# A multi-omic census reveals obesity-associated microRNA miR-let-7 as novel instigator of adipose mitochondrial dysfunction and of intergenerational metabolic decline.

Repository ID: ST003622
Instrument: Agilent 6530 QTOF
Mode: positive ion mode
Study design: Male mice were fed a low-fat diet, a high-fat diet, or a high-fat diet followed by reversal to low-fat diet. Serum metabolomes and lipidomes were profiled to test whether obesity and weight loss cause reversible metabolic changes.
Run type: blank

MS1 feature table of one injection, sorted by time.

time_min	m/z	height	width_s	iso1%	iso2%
7.94	399.302	1.3e3	5	-	-
7.94	362.925	1.0e3	3	-	-
7.94	561.394	1.6e3	3	-	-
7.94	459.276	9.5e2	7	-	-
7.95	517.373	2.0e3	3	29	-
7.95	104.106	1.1e3	10	-	-
7.95	328.384	8.5e2	4	-	-
7.95	144.035	1.1e3	22	-	-
7.96	443.218	1.5e3	2	-	-
7.96	100.184	1.2e3	7	-	-
7.96	716.124	1.1e3	24	-	-
7.96	99.970	1.1e3	9	-	-
7.96	659.484	1.0e3	17	-	-
7.96	790.427	1.0e3	10	-	-
7.96	271.154	8.6e2	3	-	-
7.96	329.193	7.9e2	2	-	-
7.97	473.343	3.1e3	2	38	-
7.97	297.241	1.5e3	2	-	-
7.97	405.282	1.4e3	3	-	-
7.97	445.289	1.2e3	4	-	-
7.97	489.319	8.1e2	3	-	-
7.97	792.438	7.8e2	5	-	-
7.98	401.265	2.2e3	3	-	-
7.98	136.055	1.0e3	11	-	-
7.98	501.170	8.7e2	8	-	-
7.98	767.531	8.6e2	15	-	-
7.98	614.472	7.6e2	4	-	-
7.98	364.323	1.6e3	3	-	-
7.98	663.456	8.5e2	17	-	-
7.99	407.334	1.0e3	3	-	-
7.99	361.215	7.8e2	3	-	-
7.99	485.195	1.8e3	6	-	-
8.00	458.280	1.7e3	10	-	-
8.00	284.326	8.1e2	2	-	-
8.00	637.967	7.7e2	9	61	-
8.00	392.292	9.8e2	3	-	-
8.00	836.456	9.4e2	10	-	-
8.00	309.226	8.9e2	6	-	-
8.01	616.460	8.0e2	7	-	-
8.01	447.345	3.2e3	44	-	-
8.01	405.294	1.7e3	6	-	-
8.01	703.565	1.2e3	6	-	-
8.01	249.166	7.8e2	2	-	-
8.02	100.156	3.0e3	15	-	-
8.02	426.319	1.5e3	2	-	-
8.02	406.298	8.2e2	3	-	-
8.02	418.299	7.9e2	2	-	-
8.02	116.109	7.8e2	3	-	-
8.03	480.235	2.8e3	11	26	-
8.03	417.299	2.1e3	19	37	-
8.03	195.124	2.1e3	6	-	-
8.03	350.326	2.0e3	8	25	-
8.03	425.355	1.8e3	3	-	-
8.03	615.458	1.6e3	5	51	-
8.03	703.574	1.4e3	5	47	-
8.03	607.264	1.2e3	2	-	-
8.03	637.465	1.0e3	9	-	-
8.03	585.386	1.0e3	5	-	-
8.03	482.404	9.9e2	6	-	-
8.03	140.993	9.0e2	4	-	-
8.03	526.419	8.0e2	4	-	-
8.03	748.408	7.4e2	7	-	-
8.03	114.068	2.8e3	12	-	-
8.03	186.982	2.2e3	6	16	21
8.03	130.160	1.4e3	4	-	-
8.03	438.376	1.4e3	7	-	-
8.03	239.153	1.4e3	5	-	-
8.03	251.186	1.1e3	4	-	-
8.03	448.352	1.1e3	6	-	-
8.03	593.941	8.8e2	3	-	-
8.03	333.304	7.6e2	5	-	-
8.04	57.071	2.5e3	16	-	-
8.04	391.284	2.3e3	14	-	-
8.04	678.475	1.4e3	9	-	-
8.04	279.161	1.3e3	6	-	-
8.04	448.347	1.3e3	3	-	-
8.04	167.034	1.2e3	7	-	-
8.04	894.485	9.6e2	7	-	-
8.04	333.296	9.2e2	3	-	-
8.04	145.955	8.5e2	6	-	-
8.04	105.955	8.3e2	6	-	-
8.04	746.416	7.7e2	3	-	-
8.04	158.154	2.7e3	3	-	-
8.04	394.353	1.8e3	6	-	-
8.04	663.448	9.3e2	3	63	-
8.04	144.034	8.9e2	10	-	-
8.05	159.026	1.1e3	13	-	-
8.05	124.089	8.6e2	3	-	-
8.05	352.337	1.3e3	3	-	-
8.07	261.132	1.6e3	4	-	-
8.07	571.438	9.0e2	6	-	-
8.09	352.341	1.4e3	2	-	-
8.09	173.076	8.3e2	2	-	-
8.09	473.338	8.0e2	3	-	-
8.10	385.292	1.6e3	7	-	-
8.10	429.309	1.3e3	7	-	-
8.10	294.177	1.1e3	6	-	-
8.10	270.979	7.7e2	4	-	-
8.11	455.309	2.2e3	6	-	-
8.11	100.156	1.5e3	4	-	-
8.11	215.125	7.4e2	5	-	-
8.11	216.926	7.5e2	4	-	-
8.12	100.185	8.5e2	5	-	-
8.12	429.304	1.1e3	3	-	-
8.12	456.315	8.8e2	2	-	-
8.12	309.134	8.1e2	4	-	-
8.13	136.054	9.8e2	9	-	-
8.14	352.338	1.4e3	6	-	-
8.14	294.180	8.2e2	5	-	-
8.14	413.263	7.7e2	2	-	-
8.14	271.153	9.1e2	5	-	-
8.14	329.187	7.7e2	8	-	-
8.15	329.194	8.1e2	4	-	-
8.15	399.301	1.7e3	3	-	-
8.16	566.888	3.0e3	5	-	-
8.16	427.254	2.4e3	4	-	-
8.16	509.284	1.7e3	7	-	-
8.16	974.818	1.5e3	5	-	-
8.16	331.210	1.1e3	3	-	-
8.16	428.248	1.0e3	6	-	-
8.16	873.624	8.4e2	8	-	-
8.16	444.321	7.8e2	5	-	-
8.16	486.192	7.8e2	8	-	-
8.16	456.312	7.6e2	2	-	-
8.16	634.875	2.5e3	5	-	-
8.16	838.837	1.9e3	2	-	-
8.16	770.851	1.7e3	4	27	-
8.16	1011.663	8.3e2	2	-	-
8.17	498.901	2.9e3	6	-	-
8.17	294.939	2.8e3	4	-	-
8.17	899.439	2.7e3	5	60	-
8.17	702.861	2.0e3	5	-	-
8.17	941.705	1.6e3	6	63	28
8.17	906.823	1.2e3	5	-	-
8.17	974.804	1.1e3	4	-	-
8.17	331.096	1.1e3	4	-	-
8.17	1042.789	1.1e3	5	-	-
8.17	80.949	8.4e2	8	-	-
8.17	352.897	7.6e2	7	-	-
8.17	457.158	7.5e2	6	-	-
8.17	997.692	1.5e3	7	82	-
8.17	457.298	1.4e3	4	-	-
8.17	385.289	1.0e3	6	-	-
8.17	663.455	1.0e3	10	-	-
8.18	293.176	2.4e3	3	-	-
8.18	135.002	1.4e3	5	-	-
8.18	855.825	1.1e3	2	-	-
8.18	393.211	1.1e3	2	-	-
8.18	383.200	1.1e3	5	-	-
8.18	719.855	9.7e2	3	-	-
8.18	487.176	7.9e2	2	-	-
8.18	573.898	7.6e2	7	-	-
8.19	485.190	2.4e3	14	-	-
8.19	379.917	1.8e3	2	-	-
8.19	305.158	1.7e3	3	-	-
8.19	413.270	1.7e3	3	-	-
8.19	583.873	1.5e3	2	-	-
8.19	349.182	1.4e3	4	-	-
8.19	243.133	8.1e2	6	-	-
8.19	455.306	3.0e3	4	-	-
8.19	396.906	1.8e3	2	-	-
8.19	464.895	1.6e3	1	-	-
8.19	391.282	1.5e3	3	-	-
8.19	228.129	7.8e2	5	-	-
8.20	413.893	2.5e3	3	-	-
8.20	328.918	1.8e3	2	-	-
8.20	481.882	1.7e3	1	-	-
8.20	873.612	1.3e3	4	-	-
8.20	331.205	9.8e2	4	-	-
8.20	345.908	3.6e3	2	-	-
8.20	576.400	1.4e3	3	-	-
8.20	105.042	1.0e3	10	-	-
8.20	771.486	9.4e2	12	49	-
8.20	683.427	9.4e2	5	-	-
8.20	393.293	8.4e2	11	-	-
8.21	575.408	2.0e3	3	-	-
8.21	439.817	1.4e3	1	-	-
8.21	179.968	1.4e3	2	-	-
8.21	488.844	7.8e2	2	-	-
8.21	386.874	7.4e2	2	-	-
8.22	165.924	3.2e3	2	-	-
8.22	531.381	2.6e3	3	-	-
8.22	233.912	2.2e3	2	-	-
8.22	318.890	1.3e3	1	-	-
8.22	727.459	1.2e3	4	47	-
8.22	252.989	1.1e3	1	-	-
8.22	64.977	9.7e2	2	-	-
8.22	413.314	8.8e2	2	-	-
8.22	167.922	8.0e2	1	-	-
8.22	184.888	7.6e2	3	-	-
8.22	355.280	3.2e3	11	20	-
8.22	487.356	2.4e3	3	28	-
8.22	532.377	1.3e3	2	-	-
8.22	309.131	1.0e3	7	-	-
8.22	444.324	8.7e2	2	-	-
8.22	565.321	8.4e2	2	-	-
8.23	206.894	2.7e3	1	-	-
8.23	173.078	1.9e3	3	-	-
8.23	900.432	1.4e3	2	-	-
8.23	305.154	1.1e3	1	-	-
